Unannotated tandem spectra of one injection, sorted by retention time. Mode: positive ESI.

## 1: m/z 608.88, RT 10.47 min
109.11 140
132.99 206
135.00 453
158.96 306
184.07 203
200.95 999
201.96 188
202.96 214
226.95 170
227.96 140
230.92 184
239.96 206
265.97 428
269.94 210
270.99 181
271.99 140
282.32 442
295.21 188
312.18 184
336.92 313
338.21 147
338.37 159
356.88 159
366.90 144
378.92 144
404.90 162
469.87 159
493.56 166
520.58 295
542.91 140
550.93 159
556.84 162
566.43 159
583.12 206
606.38 144
606.70 144

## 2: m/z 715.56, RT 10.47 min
190.79 138
200.95 163
216.93 138
239.97 253
242.93 205
243.95 230
307.95 177
308.91 143
309.99 152
310.91 143
311.02 230
329.24 135
330.89 152
375.94 123
378.92 146
380.04 146
380.88 152
416.90 149
420.88 121
468.90 121
510.35 152
522.83 152
533.31 126
568.87 135
643.53 143
647.56 999
648.57 463
649.55 239
651.98 143
653.48 166
661.46 126
664.97 123
697.48 143
713.42 132
713.51 129
713.65 123

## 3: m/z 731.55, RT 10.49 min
122.10 135
123.04 186
135.00 124
151.13 108
161.14 133
163.15 106
184.07 530
201.95 115
216.92 126
221.56 164
226.95 206
265.27 124
265.96 130
272.98 115
307.02 97
312.88 99
336.94 104
339.29 248
379.92 115
390.28 137
430.92 102
465.22 115
478.34 122
574.91 102
591.51 104
638.40 108
661.48 104
662.44 153
686.45 130
688.43 113
715.80 99
717.65 139
728.08 99
729.62 115
731.55 999
731.62 99

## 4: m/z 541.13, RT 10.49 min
129.99 127
135.00 408
141.12 134
158.97 96
166.09 141
200.95 624
202.96 80
202.99 80
226.95 213
235.10 152
243.93 152
254.28 106
265.98 122
267.05 129
268.30 84
270.98 117
312.88 96
323.15 115
328.96 127
331.88 98
341.88 87
347.26 115
403.97 80
458.25 77
480.55 87
483.54 82
501.34 122
532.88 113
537.86 101
538.36 127
538.63 106
539.60 82
541.13 999
541.26 138
541.36 143
541.46 136

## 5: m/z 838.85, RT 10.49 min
111.11 113
158.81 152
158.96 253
173.08 123
226.95 685
244.95 152
294.94 220
327.10 123
341.01 121
362.94 806
363.92 128
424.81 111
430.92 999
431.93 150
432.92 121
498.91 302
503.89 116
566.91 183
570.87 123
631.77 169
678.79 140
680.82 123
691.30 123
694.65 111
703.28 118
703.46 111
707.24 135
770.51 130
770.54 138
770.62 116
777.61 118
822.52 133
826.54 111
834.60 133
835.85 125
836.68 118

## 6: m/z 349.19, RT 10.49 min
135.00 231
176.02 231
209.08 146
230.06 118
241.84 207
281.20 256
287.14 227
299.64 24
305.14 195
334.19 227
346.10 150
347.32 154
349.19 999

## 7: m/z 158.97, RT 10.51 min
105.06 454
117.06 409
130.06 490
133.08 999
143.07 345
145.08 563
146.08 581

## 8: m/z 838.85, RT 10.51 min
150.13 134
158.97 172
184.07 156
217.09 166
226.95 464
228.96 136
237.11 129
270.98 146
294.94 124
294.99 149
311.95 136
346.17 121
362.93 845
363.94 270
430.92 999
431.91 187
461.06 141
498.91 504
550.34 129
566.91 237
568.91 129
616.84 126
639.84 124
651.52 136
654.29 121
680.77 116
684.75 144
769.55 156
770.61 225
772.53 197
792.56 126
816.79 139
835.68 172
836.60 156
836.68 131
838.57 144

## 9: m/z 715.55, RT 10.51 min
140.96 81
150.12 109
158.97 94
169.00 77
174.93 99
174.96 76
226.95 291
243.94 141
279.21 94
294.31 79
329.25 96
341.01 81
344.92 87
377.51 74
381.86 74
390.87 79
397.24 86
398.88 94
420.87 98
444.89 89
446.90 106
466.85 74
467.86 140
477.34 121
502.89 94
524.22 94
556.81 77
577.41 81
584.86 79
643.58 74
647.56 999
648.44 121
648.57 286
649.58 185
712.61 87
715.52 84

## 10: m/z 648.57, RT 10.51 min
158.96 139
174.94 148
175.96 142
179.49 130
188.97 133
200.95 312
204.14 191
226.95 271
239.96 345
242.93 197
242.96 145
258.91 120
266.97 139
270.98 142
276.13 163
295.93 145
299.20 204
309.99 139
310.94 204
368.87 151
370.91 210
375.95 163
398.87 160
400.88 154
461.10 133
533.07 133
570.86 173
573.40 148
578.28 185
585.48 160
635.30 167
645.50 173
648.36 142
648.44 873
648.57 999
648.94 863

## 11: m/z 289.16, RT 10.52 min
108.77 160
121.91 559
136.00 999
151.12 213
151.16 160
160.99 666
165.01 226
192.51 160
225.02 333
259.12 200
261.13 653
263.15 386
265.05 453
275.16 639
289.02 626
289.17 586

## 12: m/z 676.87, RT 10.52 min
135.00 200
200.89 200
200.96 999
201.04 144
204.04 252
226.96 359
239.19 163
265.96 189
266.98 189
267.05 192
268.97 144
270.98 459
279.28 185
307.15 211
321.21 174
322.88 192
336.93 744
353.28 200
358.25 155
362.94 178
363.93 152
404.93 207
459.85 259
472.91 155
473.23 166
497.29 200
561.40 263
599.85 163
604.83 266
605.50 155
607.51 215
612.30 163
616.49 163
622.73 207
673.54 152
676.95 207

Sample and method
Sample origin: Homo sapiens
Acquired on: maXis
Preparation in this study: Sputum extracted sequentially with ethyl acetate then methanol, dried and redissolved in methanol. Bruker maXis qTOF, water/acetonitrile gradient with 0.1% formic acid, 840 s run, positive ion data-dependent MS/MS.
Study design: Longitudinal sputum samples from cystic fibrosis patients were profiled by untargeted LC-MS/MS to see how the sputum metabolome changes through pulmonary exacerbation, treatment and stable periods. The design also examines patient-to-patient variation, including one patient followed over several exacerbations.
Clinical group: cystic fibrosis
Extract: ethyl acetate then methanol
Material: sputum
Method: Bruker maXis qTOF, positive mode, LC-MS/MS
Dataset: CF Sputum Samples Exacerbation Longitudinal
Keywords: cystic fibrosis, sputum
